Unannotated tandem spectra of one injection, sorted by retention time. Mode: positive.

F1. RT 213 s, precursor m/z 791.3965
MZ:
435.1918 286.1755 173.0903 251.1061 436.1956 506.2288 357.2132 185.0902 268.1285 286.1401 338.1371 86.0910 399.1685 417.1828 233.0948 437.1917 791.3951 287.1790 145.0941 189.0852 507.2304 256.1296 157.0951 320.1260 150.0566 339.1676 70.0591 190.0527
Relative intensity:
999 366 292 219 212 161 147 129 129 119 103 101 101 91 85 83 82 61 59 50 47 42 42 41 41 38 36 36

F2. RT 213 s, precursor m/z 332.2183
MZ:
173.1271 86.0917 128.1038 129.0990 174.1302 120.0767 201.1259 84.0765 87.0951 136.0699 132.1007 110.0678 219.1340 166.0848 114.0877 70.0605 260.1956 116.0681 105.0654 188.0686 245.1861 104.0499 275.1683 155.1153 130.0629 197.1612 130.0823 271.1799
Relative intensity:
999 501 113 106 80 76 66 63 62 53 49 35 33 24 19 19 18 16 16 16 16 14 14 14 14 13 13 13

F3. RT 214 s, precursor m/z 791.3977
MZ:
435.1919 286.1771 173.0906 251.1056 436.1946 268.1302 185.0908 86.0923 506.2284 357.2160 286.1409 338.1396 287.1798 399.1722 233.0956 189.0863 145.0946 417.1821 157.0957 70.0598 437.1907 150.0551 791.4006 167.0791 241.1530 507.2316 256.1302 190.0530
Relative intensity:
999 472 361 256 176 175 155 146 145 124 122 97 86 84 83 76 76 75 71 69 68 63 60 48 47 45 41 36

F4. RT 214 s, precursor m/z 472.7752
MZ:
129.0992 86.0918 84.0759 132.0997 120.0776 229.1533 72.0756 136.0733 215.1391 70.0605 240.1329 173.0908 110.0668 102.0515 143.1173 169.1324 201.0854 424.2541 442.2667 255.1074 166.0849 130.1029 231.1694 243.1654 202.0828 84.0415 171.1112 368.1927
Relative intensity:
999 679 412 393 331 312 305 302 256 232 196 190 148 138 131 131 126 124 122 118 104 97 95 91 90 84 83 80

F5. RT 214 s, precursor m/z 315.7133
MZ:
129.0993 86.0914 173.1275 84.0761 228.1337 188.0698 128.1047 157.1301 130.1021 120.0761 228.1703 127.0846 110.0697 72.0764 132.0992 70.0593 203.1385 155.1185 182.1286 87.0933 218.1464 174.1293 185.1625 85.0802 201.1221 132.0765 183.1467 112.0824
Relative intensity:
999 533 461 336 112 111 96 77 72 72 68 64 63 51 51 47 44 43 37 36 33 32 31 30 30 29 29 28

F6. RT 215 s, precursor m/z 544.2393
MZ:
86.0917 120.0776 225.0977 129.0984 215.1390 469.1654 166.0854 70.0605 84.0387 173.1266 110.0674 354.1444 136.0734 84.0760 199.1818 101.0664 382.1384 227.1021 102.0503 167.0837 187.1441 226.1542 173.0914 72.0752 277.1139 201.1253 276.1318 213.0874
Relative intensity:
999 956 581 520 504 463 445 436 421 376 370 333 330 280 251 227 226 214 204 197 196 193 188 185 185 174 171 165

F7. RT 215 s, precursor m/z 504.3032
MZ:
173.1269 159.1114 270.1455 201.1224 86.0918 187.1059 288.1566 201.0852 120.0773 136.0749 143.1155 129.0996 271.1470 160.1126 174.1297 217.1536 102.0513 72.0756 84.0753 202.0830 171.1111 110.0670 259.1041 202.1238 219.0964 183.1115 215.1387 128.1042
Relative intensity:
999 816 558 498 457 336 227 191 138 134 131 117 115 105 102 100 89 79 69 69 68 68 59 58 57 56 56 48

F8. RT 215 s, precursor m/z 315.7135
MZ:
129.0994 86.0920 173.1259 84.0761 188.0696 228.1335 195.1484 110.0678 228.1664 155.1168 128.1034 130.1027 157.1318 132.0977 175.1194 146.0580 72.0780 241.1546 120.0759 70.0595 159.0890 203.1389 149.0561 155.0814 299.2070 87.0513 205.0949 116.0680
Relative intensity:
999 574 385 359 297 134 92 82 75 74 69 66 65 64 64 63 58 54 53 51 43 43 42 41 41 40 38 38

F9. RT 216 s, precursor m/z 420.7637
MZ:
86.0916 284.1248 129.0989 120.0778 155.0807 84.0760 102.0514 70.0600 143.1151 110.0671 199.1794 218.1491 72.0755 84.0402 147.1102 300.1597 186.1221 397.2072 173.0876 256.1273 127.0837 136.0743 285.1270 187.0703 249.1303 132.0980 188.0672 331.2329
Relative intensity:
999 770 635 517 457 362 317 316 311 219 212 190 175 167 167 165 158 150 146 130 126 124 124 123 97 95 88 87

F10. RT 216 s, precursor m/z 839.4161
MZ:
229.1178 474.2232 573.2892 456.2100 267.1340 545.2943 345.1794 201.1219 317.1836 446.2261 228.0981 246.1071 444.2468 375.1532 120.0771 839.4081 555.2803 316.1539 428.2161 129.0992 229.1537 614.3494 357.1418 327.1669 258.1463 298.1411 405.2120 189.0877
Relative intensity:
999 886 695 666 588 558 542 475 449 441 402 387 369 355 350 315 311 310 285 277 258 248 247 244 243 241 229 215

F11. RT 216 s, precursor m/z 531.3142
MZ:
200.1384 228.1343 297.1562 159.1112 86.0920 187.1063 183.1111 155.1164 141.0994 280.1299 315.1673 120.0781 129.1001 201.1382 211.1061 70.0603 110.0676 136.0731 215.1372 396.2255 310.1790 256.1281 282.1815 298.1431 298.1581 217.1517 229.1344 84.0392
Relative intensity:
999 401 397 312 271 236 149 134 130 129 126 111 108 104 104 98 86 85 79 74 58 55 53 49 47 46 45 45

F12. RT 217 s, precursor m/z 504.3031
MZ:
173.1269 159.1104 270.1446 201.1226 86.0918 187.1066 259.1043 288.1566 174.1291 202.0799 129.1010 136.0731 120.0778 217.1537 215.1377 160.1119 202.1264 271.1453 110.0692 143.1160 72.0749 84.0771 102.0514 183.1125 118.0834 327.1651 187.0717 70.0610
Relative intensity:
999 619 479 439 348 288 162 141 136 129 112 111 109 89 89 74 73 72 71 69 66 57 54 53 50 45 42 40

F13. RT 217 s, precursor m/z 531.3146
MZ:
200.1384 297.1562 159.1111 228.1338 86.0923 187.1062 183.1113 155.1156 201.1393 315.1692 141.1004 129.0988 120.0783 280.1308 110.0670 70.0599 211.1054 298.1554 215.1395 256.1305 229.1347 136.0719 217.1548 84.0407 102.0496 282.1813 212.1087 116.0680
Relative intensity:
999 460 431 372 282 196 194 192 116 109 102 97 95 89 83 81 75 65 62 59 58 57 51 46 46 42 38 37

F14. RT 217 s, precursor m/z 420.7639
MZ:
129.0989 86.0917 143.1153 173.0905 102.0509 84.0762 72.0755 159.1100 186.1220 283.1404 150.0553 120.0777 155.0794 110.0673 413.2490 160.1143 196.1076 284.1262 171.1100 201.0852 187.1086 300.1660 185.1612 266.1111 132.0988 394.1735 84.0396 127.0818
Relative intensity:
999 787 724 548 547 515 443 373 373 371 301 269 259 243 190 185 179 168 162 162 151 141 136 136 132 130 121 116

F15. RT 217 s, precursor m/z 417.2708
MZ:
159.1109 187.1069 72.0756 86.0917 143.1151 231.1709 129.0997 120.0784 132.0992 70.0602 171.1108 160.1144 114.0875 110.0673 150.0549 249.1255 84.0748 84.0409 284.1234 185.1644 87.0503 112.0838 286.1749 116.0670 132.0792 136.0714 173.1262 104.0476
Relative intensity:
999 375 282 242 225 147 110 83 66 64 64 64 60 52 50 44 37 36 35 34 32 32 31 31 30 27 27 25

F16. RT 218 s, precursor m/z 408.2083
MZ:
110.0676 86.0924 120.0771 129.0994 157.1325 166.0849 367.1363 199.1796 235.0813 253.0970 207.1111 70.0605 225.0942 84.0760 349.1257 136.0733 185.1272 165.0535 84.0396 201.1218 368.1300 350.1150 285.1332 332.1030 304.1040 402.2152 111.0717 236.0650
Relative intensity:
999 816 701 455 216 189 188 162 139 136 134 131 130 125 124 108 103 102 98 88 87 83 81 80 78 74 65 65

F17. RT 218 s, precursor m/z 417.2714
MZ:
159.1107 187.1067 72.0752 231.1688 86.0918 160.1145 120.0780 129.0996 114.0878 132.0973 143.1144 87.0506 188.1092 232.1750 110.0702 274.1195 102.0490 171.1500 173.1260 201.1209 213.1574 185.1641 70.0596 84.0780 171.1118 155.0789 150.0564 229.1171
Relative intensity:
999 397 235 163 123 79 66 64 63 60 56 42 40 35 34 27 27 25 24 24 22 22 21 20 18 17 17 17

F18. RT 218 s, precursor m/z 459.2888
MZ:
86.0921 189.0851 129.0996 143.1140 217.0807 110.0671 136.0728 70.0603 215.1374 72.0755 132.0983 171.1103 113.0669 245.1842 229.1166 170.0911 283.1786 228.1339 173.1256 198.0865 102.0503 201.1234 84.0405 120.0775 118.0827 243.1295 183.1125 159.0901
Relative intensity:
999 431 335 320 250 240 196 189 185 181 180 168 165 154 153 148 145 144 135 126 120 117 114 113 113 97 96 93

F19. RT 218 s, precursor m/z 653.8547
MZ:
209.1392 110.0672 237.1332 129.0993 594.2894 240.1343 86.0919 348.1662 239.1491 246.1810 366.1782 227.1020 164.1164 595.2952 479.2593 357.2134 229.1184 84.0763 340.1862 199.1058 342.1295 210.1417 229.1558 253.1677 374.2416 242.1508 70.0601 215.1366
Relative intensity:
999 937 791 745 724 453 443 438 404 379 369 333 255 244 223 206 186 180 177 177 176 168 159 158 142 130 122 121

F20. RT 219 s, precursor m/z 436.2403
MZ:
110.0676 209.1391 129.0995 348.1677 237.1357 86.0920 366.1776 164.1156 239.1491 70.0601 84.0764 120.0778 227.1011 240.1356 246.1806 199.1051 357.2166 197.1249 88.0359 84.0393 102.0518 136.0714 367.1820 101.0668 229.1546 238.1398 349.1711 138.0641
Relative intensity:
999 978 787 681 630 480 402 340 294 286 270 261 257 239 212 194 162 148 146 145 139 138 123 122 122 119 119 116

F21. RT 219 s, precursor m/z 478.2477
MZ:
86.0913 136.0721 120.0775 129.0988 159.0888 84.0753 84.0400 215.1384 110.0681 104.0501 229.1560 201.1222 101.0669 70.0592 203.1033 273.1361 102.0516 166.0848 200.1369 237.1279 112.0833 231.0995 466.7683 243.1361 241.0783 116.0626 185.0544 428.2635
Relative intensity:
999 608 460 403 334 263 256 244 242 232 217 209 193 175 158 155 152 149 143 135 134 130 125 119 115 109 109 109

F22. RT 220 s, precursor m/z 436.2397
MZ:
110.0672 209.1383 129.0997 348.1674 237.1346 86.0918 84.0757 70.0601 120.0773 199.1062 227.1024 240.1355 366.1791 164.1170 239.1503 246.1820 349.1678 88.0348 102.0497 356.2293 84.0407 147.1114 136.0724 357.2174 229.1556 101.0669 72.0758 192.1123
Relative intensity:
999 930 836 679 637 539 476 462 460 368 341 313 310 309 256 206 202 170 159 149 147 146 141 141 127 124 119 113

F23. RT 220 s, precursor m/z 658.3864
MZ:
658.3884 253.1667 399.2382 86.0921 110.0662 260.1602 225.1228 382.2121 243.1344 129.0989 310.1756 209.1401 155.0794 201.1212 147.0739 213.1220 504.2846 70.0597 120.0777 530.3303 484.3196 115.0840 641.3659 400.2436 84.0756 215.1386 252.1363 349.1874
Relative intensity:
999 238 230 218 124 120 106 103 78 76 73 71 70 67 66 64 64 63 59 59 58 53 52 52 51 51 48 47

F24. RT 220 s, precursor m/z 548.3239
MZ:
136.0735 86.0919 199.1797 325.1883 244.1647 129.0992 183.1487 231.0987 358.2108 159.0892 187.1420 84.0764 211.1424 102.0509 302.1344 70.0593 203.1000 173.1270 201.1203 227.1745 110.0677 120.0769 215.1384 226.1560 326.1869 301.1172 72.0744 130.0637
Relative intensity:
999 920 612 447 398 367 289 285 264 261 230 222 202 192 192 192 186 174 172 162 159 151 147 140 133 119 118 117

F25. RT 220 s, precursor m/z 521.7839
MZ:
136.0733 86.0915 124.0832 157.1304 129.0989 159.0905 246.1341 120.0770 110.0663 317.1923 281.1225 263.1426 102.0512 70.0603 215.1377 201.1219 84.0765 209.1013 72.0753 188.0669 366.1774 137.0762 451.2353 101.0666 232.1385 327.6661 185.1286 338.1465
Relative intensity:
999 589 378 375 356 272 240 229 212 197 190 189 179 167 149 140 137 126 123 122 118 114 108 107 105 98 94 92

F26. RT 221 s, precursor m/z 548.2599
MZ:
136.0730 86.0918 199.1797 244.1656 159.0896 84.0756 129.1002 231.0973 325.1892 102.0508 203.1014 110.0664 84.0392 137.0764 358.2112 72.0758 120.0768 130.0621 302.1333 70.0602 211.1426 281.1523 227.1746 173.0912 173.1259 183.1467 101.0668 143.1145
Relative intensity:
999 569 358 279 250 213 207 190 182 178 135 119 118 117 117 116 115 114 113 112 106 103 100 99 89 89 86 79

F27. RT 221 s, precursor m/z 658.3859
MZ:
658.3871 201.1227 86.0915 229.1177 504.2838 129.0998 338.2010 279.1328 155.0779 70.0610 386.7286 407.2258 399.2378 136.0717 310.1753 253.1659 173.1265 120.0775 250.1246 217.0806 159.0799 252.1318 243.1355 387.2266 115.0828 349.1878 195.1123 226.1197
Relative intensity:
999 696 338 272 268 240 222 219 195 186 182 182 176 175 169 164 153 143 137 124 119 113 112 111 106 106 102 99

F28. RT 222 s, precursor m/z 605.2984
MZ:
229.1175 86.0917 343.1618 159.0896 173.1269 129.0993 234.1093 147.0735 130.0472 201.1230 230.0768 200.1387 298.1533 217.0827 216.0970 315.1797 84.0398 120.0772 136.0726 87.0504 243.1341 228.1324 70.0599 110.0679 187.1411 84.0752 199.0702 263.1429
Relative intensity:
999 872 843 746 484 479 470 419 413 388 353 334 327 305 262 248 242 229 229 226 209 203 202 189 186 185 182 177

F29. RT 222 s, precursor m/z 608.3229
MZ:
159.0896 234.1083 147.0747 173.1254 129.0989 130.0476 86.0920 136.0729 110.0686 201.1214 70.0598 217.0809 315.1812 298.1539 343.1602 120.0775 197.1283 229.1174 387.2018 84.0758 468.2463 185.0914 272.1245 235.1135 284.1618 84.0387 199.0697 254.1128
Relative intensity:
999 779 600 574 465 404 402 336 333 332 311 300 245 226 222 200 182 171 170 164 158 153 134 133 133 124 121 120

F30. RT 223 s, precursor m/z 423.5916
MZ:
129.0992 186.1223 86.0923 113.0672 84.0760 285.1917 166.0853 120.0783 70.0600 283.1404 267.1820 161.0718 196.1059 227.1031 398.2791 299.2065 102.0515 189.0684 266.1155 281.1972 199.1074 283.1778 382.2440 169.0947 237.1230 110.0667 72.0751 139.0832
Relative intensity:
999 723 493 364 344 276 227 216 203 191 182 170 144 135 132 127 119 117 115 100 94 90 90 89 88 87 85 83

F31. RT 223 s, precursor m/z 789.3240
MZ:
406.1732 444.1895 207.1120 461.2162 172.0698 136.0731 303.1140 253.1183 235.1086 273.1223 347.1355 245.1279 462.2163 349.1510 407.1743 120.0780 267.1155 388.1630 537.2152 387.1661 274.1241 319.1386 275.1188 520.1882 357.1606 104.0494 641.3525 189.0951
Relative intensity:
999 768 669 618 563 505 502 478 418 356 341 340 314 298 268 251 245 243 230 197 175 169 160 152 147 144 137 135

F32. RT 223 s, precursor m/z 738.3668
MZ:
229.1179 201.1213 246.1079 474.2198 228.0968 129.0994 375.1518 317.1826 357.1390 166.0836 298.1411 345.1787 72.0756 456.2109 258.1440 316.1505 86.0923 573.2881 399.1859 428.2177 265.1553 545.2950 446.2238 157.0944 300.1191 110.0683 84.0753 282.1127
Relative intensity:
999 628 534 522 489 439 400 362 352 335 332 311 306 300 297 287 281 257 229 214 211 210 198 177 176 168 155 146

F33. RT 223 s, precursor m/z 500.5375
MZ:
120.0774 86.0914 110.0669 129.0986 84.0756 113.0664 102.0504 159.0876 171.1096 201.1221 70.0600 161.0713 84.0405 386.1635 267.1039 233.1664 132.0788 187.1452 143.1161 269.1606 195.0778 308.1679 227.1026 239.1086 183.1479 136.0744 199.1761 188.0690
Relative intensity:
999 831 421 317 237 214 205 172 167 158 151 151 139 131 117 115 101 98 97 91 89 89 87 83 81 80 76 71

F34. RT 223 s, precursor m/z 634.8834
MZ:
129.0988 186.1227 285.1914 227.1025 267.1826 86.0914 84.0759 159.0891 136.0729 215.1366 370.2813 398.2792 120.0764 130.1040 286.1932 201.1240 340.1848 228.1325 187.1249 199.1052 283.1434 256.1595 257.1956 183.1484 70.0598 141.0996 300.1614 399.2818
Relative intensity:
999 830 656 422 344 322 309 280 237 229 214 208 203 177 168 165 153 145 143 140 139 138 128 124 117 114 110 109

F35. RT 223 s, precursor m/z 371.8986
MZ:
86.0919 129.0992 143.1154 70.0604 136.0725 215.1383 120.0772 233.1299 157.1319 84.0754 253.1659 112.0819 141.1003 115.0829 110.0668 84.0411 171.1109 228.1706 270.1882 354.2127 292.1691 157.1081 132.0962 229.1554 254.1635 156.0756 137.0759 102.0506
Relative intensity:
999 584 496 413 287 270 237 176 155 152 150 147 107 102 101 96 91 82 80 77 76 72 68 65 65 61 55 53

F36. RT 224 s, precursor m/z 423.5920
MZ:
129.0996 186.1228 86.0921 84.0768 70.0599 285.1926 120.0765 283.1406 267.1828 281.1981 110.0676 113.0674 199.1081 398.2786 227.1015 84.0401 102.0509 265.1311 136.0747 270.1822 413.2550 299.2112 256.1651 370.2802 196.1063 141.1000 130.1021 266.1106
Relative intensity:
999 565 384 288 265 227 187 168 165 151 141 133 117 115 111 98 95 92 85 85 82 77 75 74 71 68 65 63

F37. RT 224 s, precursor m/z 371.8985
MZ:
86.0913 129.0995 70.0601 215.1379 143.1158 243.1328 120.0772 136.0739 197.1283 110.0665 233.1304 102.0510 84.0730 157.1313 141.0996 253.1637 292.1655 84.0425 132.0989 171.1122 185.1270 225.1693 159.0932 354.2136 138.0641 130.0651 195.1143 254.1184
Relative intensity:
999 341 321 260 255 255 193 176 173 143 139 138 98 98 95 74 68 62 60 59 57 55 54 54 53 47 47 44

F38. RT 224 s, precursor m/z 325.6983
MZ:
136.0731 182.0798 165.0521 84.0760 129.1008 86.0917 120.0774 299.2068 123.0407 119.0460 91.0505 137.0762 186.1218 193.0942 110.0680 169.0955 281.1963 271.2119 141.0983 168.1117 209.1636 254.1204 239.1010 103.0513 203.1457 147.0412 166.0553 187.1232
Relative intensity:
999 402 393 372 358 303 184 153 151 139 103 103 82 73 70 67 66 65 65 63 62 48 47 47 46 42 42 42

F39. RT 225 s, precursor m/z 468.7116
MZ:
159.0899 170.0582 129.0996 132.0781 84.0759 104.0481 130.0605 86.0914 240.1350 190.0676 160.0928 231.0613 260.1974 400.1125 171.0621 142.0630 120.0777 285.0886 202.0853 110.0674 258.1431 143.0709 70.0597 219.0799 237.1347 115.0483 257.0903 147.1103
Relative intensity:
999 643 617 371 263 257 244 205 176 145 140 128 128 97 91 90 87 85 72 71 69 63 60 55 54 54 53 53

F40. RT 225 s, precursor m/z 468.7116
MZ:
159.0898 170.0586 129.0992 132.0778 84.0761 130.0621 104.0493 240.1335 86.0920 190.0683 260.1964 160.0912 400.1148 285.0889 231.0606 143.0697 219.0803 142.0627 120.0773 171.0654 243.1683 203.0660 382.1037 130.1031 102.0510 70.0598 185.0558 136.0725
Relative intensity:
999 740 696 399 327 285 257 220 178 164 131 118 117 104 98 97 92 91 87 86 68 67 62 61 58 57 55 55

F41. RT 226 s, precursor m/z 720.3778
MZ:
373.1371 355.1258 472.2047 203.0657 86.0916 286.1047 391.1466 129.0990 304.1129 199.1791 201.1229 227.1758 490.2149 270.1428 171.0729 444.2113 175.0700 374.1382 70.0598 231.0989 120.0782 300.1568 183.1478 171.1472 229.1183 302.1349 462.2168 454.1916
Relative intensity:
999 679 574 462 449 359 275 272 269 265 245 212 211 208 189 186 175 174 170 167 156 148 143 138 134 131 130 129

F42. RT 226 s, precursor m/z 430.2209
MZ:
129.0994 86.0915 120.0772 70.0603 188.0699 186.1232 84.0768 143.1162 201.1233 157.1316 159.0891 136.0737 110.0672 116.0676 386.2432 215.1378 145.0577 368.2281 273.1577 263.1372 224.1052 283.1418 84.0394 157.0935 185.0917 130.1027 132.0977 197.1287
Relative intensity:
999 683 603 450 431 317 268 245 242 237 230 218 172 160 160 151 149 142 141 135 133 109 108 107 103 102 93 89

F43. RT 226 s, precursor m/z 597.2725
MZ:
120.0779 86.0919 235.1075 300.1559 157.1312 129.0988 246.0916 136.0725 207.1125 185.1258 201.1220 70.0600 295.1298 104.0475 110.0675 173.1292 201.0726 229.1187 333.1247 213.1593 186.1252 84.0759 229.0645 315.1116 148.0577 101.0677 215.1381 185.1640
Relative intensity:
999 940 630 475 466 450 441 436 428 355 313 292 272 257 254 253 249 246 220 210 202 193 180 164 143 136 136 127

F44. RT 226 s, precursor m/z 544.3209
MZ:
86.0921 203.1014 199.1789 231.0961 173.1266 183.1476 129.1002 70.0597 201.1224 136.0727 197.1281 211.1438 102.0512 185.0903 84.0398 84.0761 169.0962 243.1327 227.1740 325.1866 120.0781 141.0994 132.0990 140.0690 226.1543 430.1995 187.1436 242.1497
Relative intensity:
999 590 420 351 328 310 304 255 249 205 193 187 180 139 139 138 125 123 123 120 117 117 113 113 112 111 109 107

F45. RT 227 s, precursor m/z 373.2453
MZ:
86.0919 157.1310 132.0989 189.1224 143.1162 185.1283 120.0776 312.1919 171.1101 129.0984 87.0942 110.0668 84.0751 215.1364 158.1344 302.2064 102.0514 197.1311 242.1487 136.0748 243.1346 186.1315 187.1449 144.1180 313.1929 203.1384 72.0752 303.2120
Relative intensity:
999 940 406 314 230 220 117 106 98 76 64 63 59 56 56 51 48 47 41 41 36 29 28 27 25 25 24 23

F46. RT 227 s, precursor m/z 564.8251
MZ:
136.0733 249.1597 326.1477 215.1382 129.0983 277.1548 86.0915 212.1016 328.1936 439.2301 120.0778 70.0597 229.0930 250.1611 84.0761 411.2338 391.2325 292.2033 327.1469 110.0669 510.2701 159.0879 183.1462 137.0763 397.1802 200.1394 278.1559 328.6967
Relative intensity:
999 517 510 374 342 254 242 221 163 141 139 133 129 123 116 107 103 93 85 77 74 68 61 58 58 57 57 56

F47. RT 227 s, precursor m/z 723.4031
MZ:
86.0924 199.1799 120.0777 231.0963 227.1724 233.1625 183.1465 325.1869 211.1430 129.0983 226.1558 373.1362 302.1355 70.0596 243.1320 318.1837 169.0974 203.0995 242.1503 110.0676 203.0678 215.1397 386.1641 355.1278 136.0732 326.1900 330.1665 159.0897
Relative intensity:
999 846 630 524 458 391 360 306 246 242 229 227 207 202 198 175 175 174 152 145 143 140 139 135 134 134 133 130

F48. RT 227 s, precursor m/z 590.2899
MZ:
136.0732 86.0924 239.1086 129.0993 201.1231 182.0779 322.1509 173.1271 235.1095 340.1633 165.0521 120.0771 110.0685 439.2299 421.2219 265.1186 84.0746 215.1399 229.1173 183.1484 199.1794 193.0972 102.0516 348.1655 263.1056 137.0772 231.0978 211.1405
Relative intensity:
999 492 456 443 423 398 271 262 249 247 237 200 194 155 154 143 132 132 121 119 113 110 103 99 96 95 94 92

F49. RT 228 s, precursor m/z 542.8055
MZ:
86.0916 120.0776 249.1238 203.1022 166.0838 70.0598 129.0985 183.1488 231.0996 102.0509 277.1182 199.1799 267.1363 136.0738 213.0866 84.0754 226.1539 187.1424 140.0693 121.0805 169.0967 84.0396 211.1441 242.1498 325.1843 197.1283 251.1050 110.0669
Relative intensity:
999 902 471 418 351 341 327 313 280 280 269 263 234 214 178 155 149 149 144 141 133 117 115 114 114 110 106 102

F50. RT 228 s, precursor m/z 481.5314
MZ:
120.0776 86.0923 110.0682 129.0997 136.0732 113.0679 84.0764 70.0613 233.1633 104.0488 161.0729 386.1656 102.0485 239.1137 121.0813 187.1428 267.1063 72.0755 200.1376 143.1157 318.1766 235.1104 84.0397 103.0509 219.1469 166.0838 173.1258 159.0920
Relative intensity:
999 400 399 236 200 162 156 149 142 120 111 90 86 82 80 80 80 79 74 72 67 63 59 59 59 59 59 58

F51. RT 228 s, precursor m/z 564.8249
MZ:
136.0726 129.0998 217.0801 120.0777 86.0914 226.1546 249.1579 326.1456 70.0597 245.0757 247.1093 215.1374 84.0766 520.2752 110.0686 328.1142 328.1963 202.0808 237.1261 212.1018 102.0499 72.0763 346.1278 130.1030 292.2019 328.6937 137.0761 263.1350
Relative intensity:
999 702 392 381 326 314 290 242 239 230 189 184 178 161 157 154 147 145 139 138 131 126 112 110 108 108 106 99

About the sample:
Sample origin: Homo sapiens
MS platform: maXis
Preparation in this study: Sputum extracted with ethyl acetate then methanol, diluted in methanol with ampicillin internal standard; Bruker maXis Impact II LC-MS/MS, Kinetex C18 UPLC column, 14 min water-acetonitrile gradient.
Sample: material: sputum; extract: ethyl acetate and methanol; method: Bruker maXis Impact II, C18 reversed-phase LC-MS/MS; clinical group: cystic fibrosis
Project: Longitudinal CF Sputum Samples
MassIVE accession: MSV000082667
